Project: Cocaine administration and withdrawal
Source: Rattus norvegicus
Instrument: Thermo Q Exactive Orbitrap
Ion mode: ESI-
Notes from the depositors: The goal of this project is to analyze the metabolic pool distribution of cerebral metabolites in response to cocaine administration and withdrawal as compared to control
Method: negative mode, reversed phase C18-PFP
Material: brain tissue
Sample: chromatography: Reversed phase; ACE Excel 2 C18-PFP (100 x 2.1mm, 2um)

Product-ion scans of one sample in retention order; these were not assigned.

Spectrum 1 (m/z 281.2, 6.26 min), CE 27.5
95.1 1
96.9 4
111.3 2
175.7 2
192.3 3
196.9 2
204.1 2
209.1 1
215.6 2
216.9 2
219.3 1
221.7 2
224.8 4
226.9 1
236.2 9
237.1 20
238.1 13
239.1 2
240.0 3
241.2 2
248.0 8
250.2 8
251.0 3
252.3 5
260.7 16
262.3 30
263.2 100
264.1 19
264.9 4
268.2 8
281.1 54

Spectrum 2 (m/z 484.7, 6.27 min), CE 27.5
401.0 1
402.1 1
423.5 1
440.8 100
441.9 2
463.4 2

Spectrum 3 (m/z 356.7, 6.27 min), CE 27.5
166.0 1
189.1 5
240.0 1
286.2 1
294.9 100
305.7 5
309.4 2
310.9 18
311.9 18
312.6 65
313.5 2
326.3 2
334.0 4
334.8 3
337.7 5
338.9 3
340.9 2

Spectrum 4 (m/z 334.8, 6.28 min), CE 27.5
294.9 100
295.9 3
315.3 2

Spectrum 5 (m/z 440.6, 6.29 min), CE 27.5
334.2 1
335.0 6
378.5 10
379.3 1
395.3 1
395.9 1
397.1 2
400.9 100
402.0 4
409.3 3
418.1 1
419.0 2
423.1 2
426.6 1
430.9 4

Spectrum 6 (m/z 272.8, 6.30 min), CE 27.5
228.9 100
231.0 1

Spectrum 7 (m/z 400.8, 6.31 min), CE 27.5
188.9 2
294.8 94
295.9 3
357.1 2
377.9 10
379.1 1
380.0 1
382.9 2
386.9 3
400.9 100

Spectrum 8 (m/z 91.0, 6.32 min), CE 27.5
59.0 4
70.9 6
88.9 2
91.0 100

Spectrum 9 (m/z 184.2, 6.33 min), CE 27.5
57.0 6
69.0 10
85.1 2
87.2 3
89.0 34
92.0 4
96.5 10
99.0 2
101.0 14
102.1 3
108.8 10
120.1 4
121.2 2
122.9 2
125.0 3
132.9 7
136.1 4
137.1 6
139.0 100
139.8 17
141.0 42
143.0 5
147.1 6
148.8 4
151.0 5
152.2 5
154.0 1
155.0 10
156.3 2
157.2 2
158.5 7
159.9 2
165.0 16
166.0 6
167.1 10
168.0 8

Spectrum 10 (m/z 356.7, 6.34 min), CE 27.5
139.8 4
175.0 2
221.3 3
224.8 3
239.1 2
250.2 1
293.4 1
295.0 47
301.1 3
307.0 1
309.8 1
310.8 10
311.5 20
312.7 60
314.0 8
320.0 3
324.4 3
325.3 1
326.0 2
327.7 4
331.0 3
334.2 13
335.0 6
336.1 4
337.9 18
338.9 100
339.8 4
342.3 2
343.2 6
346.6 7
347.8 16
357.1 2

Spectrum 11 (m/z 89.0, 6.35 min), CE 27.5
89.0 100

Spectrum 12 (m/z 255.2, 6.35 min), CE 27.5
121.1 1
163.1 1
192.1 2
210.4 2
211.1 4
212.1 2
223.0 1
226.9 1
236.2 9
236.9 100
237.9 7
246.2 2
255.0 22

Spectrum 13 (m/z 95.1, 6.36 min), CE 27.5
94.1 9
94.9 100

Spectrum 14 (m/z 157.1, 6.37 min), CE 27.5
85.1 1
97.1 2
99.1 1
111.1 3
113.1 4
126.0 1
128.0 3
129.1 1
138.3 3
139.0 7
157.0 100

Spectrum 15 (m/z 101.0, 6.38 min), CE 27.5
57.0 14
73.1 2
101.1 100

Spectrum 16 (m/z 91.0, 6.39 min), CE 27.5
59.0 4
70.9 8
88.9 2
91.0 100

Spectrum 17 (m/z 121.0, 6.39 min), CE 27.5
77.0 5
101.0 1
120.9 100

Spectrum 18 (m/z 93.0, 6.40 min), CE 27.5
92.9 100

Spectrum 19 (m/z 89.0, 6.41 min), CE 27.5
88.9 100

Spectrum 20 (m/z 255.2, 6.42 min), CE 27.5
211.0 1
236.8 100
237.9 6
245.9 4
246.9 2
255.0 17

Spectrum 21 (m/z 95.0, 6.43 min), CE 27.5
94.9 100

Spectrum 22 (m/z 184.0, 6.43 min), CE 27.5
57.1 24
57.9 9
69.1 9
73.1 6
83.2 14
89.1 100
95.0 20
97.1 18
101.1 5
108.7 5
109.4 9
110.0 7
111.2 3
113.0 16
123.0 30
124.3 4
124.9 5
133.3 5
137.2 2
139.0 78
139.9 46
141.1 16
142.0 3
151.0 5
153.8 10
155.2 5
156.9 4
165.0 91
167.2 4
168.1 4
175.1 10
184.0 21

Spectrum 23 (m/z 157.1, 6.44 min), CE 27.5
73.1 1
79.1 1
111.0 2
113.1 8
114.1 1
127.9 1
139.1 7
157.0 100

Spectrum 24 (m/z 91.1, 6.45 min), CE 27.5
58.9 5
71.0 8
89.0 4
90.9 100

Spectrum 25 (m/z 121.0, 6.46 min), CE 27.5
77.0 4
92.9 1
120.9 100

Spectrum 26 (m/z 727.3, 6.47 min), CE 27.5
574.0 11
642.2 15
665.0 5
682.1 13
683.0 28
686.6 28
690.4 30
695.6 100
703.7 44
707.9 39
708.9 68
727.1 18

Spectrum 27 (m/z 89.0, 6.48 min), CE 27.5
88.0 10
88.9 100

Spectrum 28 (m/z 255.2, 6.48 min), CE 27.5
197.0 1
202.9 1
207.1 1
210.6 3
212.0 5
222.9 2
232.9 3
236.0 3
236.9 100
238.1 15
239.0 2
245.0 3
246.1 3
247.0 5
255.0 18

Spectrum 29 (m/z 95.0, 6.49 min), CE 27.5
94.8 100

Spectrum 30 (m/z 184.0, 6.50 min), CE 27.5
68.9 4
72.9 5
84.8 7
87.0 14
89.0 100
101.0 12
108.9 10
110.8 10
112.0 2
112.9 24
124.0 5
125.1 7
137.1 5
138.2 8
139.1 86
140.0 42
141.1 6
150.9 4
153.2 40
154.0 4
156.2 2
164.9 71
165.9 15
167.3 5
168.1 7
170.0 31
184.2 9

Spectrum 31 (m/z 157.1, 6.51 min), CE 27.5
56.9 1
73.1 1
99.0 1
110.9 2
112.9 7
117.0 1
128.9 1
138.9 5
140.0 1
157.0 100

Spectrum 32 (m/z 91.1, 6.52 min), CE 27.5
59.0 6
71.0 9
74.9 1
88.8 2
90.9 100

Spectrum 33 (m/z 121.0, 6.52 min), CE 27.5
77.0 3
121.0 100

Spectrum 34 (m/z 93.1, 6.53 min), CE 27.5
92.9 100

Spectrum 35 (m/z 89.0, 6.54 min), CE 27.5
88.9 100

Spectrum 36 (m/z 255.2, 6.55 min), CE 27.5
168.2 1
183.2 1
209.7 1
211.2 3
236.1 10
236.9 100
238.0 9
240.5 3
245.7 7
246.8 11
248.1 3
255.0 13

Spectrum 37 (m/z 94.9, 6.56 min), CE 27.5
59.9 1
94.8 100

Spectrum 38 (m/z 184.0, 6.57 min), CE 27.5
56.8 5
68.9 7
71.1 6
83.0 2
89.1 56
92.0 2
93.2 1
97.0 2
101.2 11
109.1 9
112.9 2
120.9 5
123.4 3
131.1 2
139.0 100
140.1 13
141.1 7
150.9 5
153.8 3
155.1 18
163.1 3
165.1 26
166.1 13
168.0 2
174.1 4

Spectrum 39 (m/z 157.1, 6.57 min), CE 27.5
58.9 1
95.0 1
101.0 2
102.0 1
110.9 2
111.6 1
112.9 10
115.0 1
126.0 1
127.1 1
139.0 4
157.1 100

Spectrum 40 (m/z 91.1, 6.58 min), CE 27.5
58.9 5
71.0 9
89.0 4
90.9 100
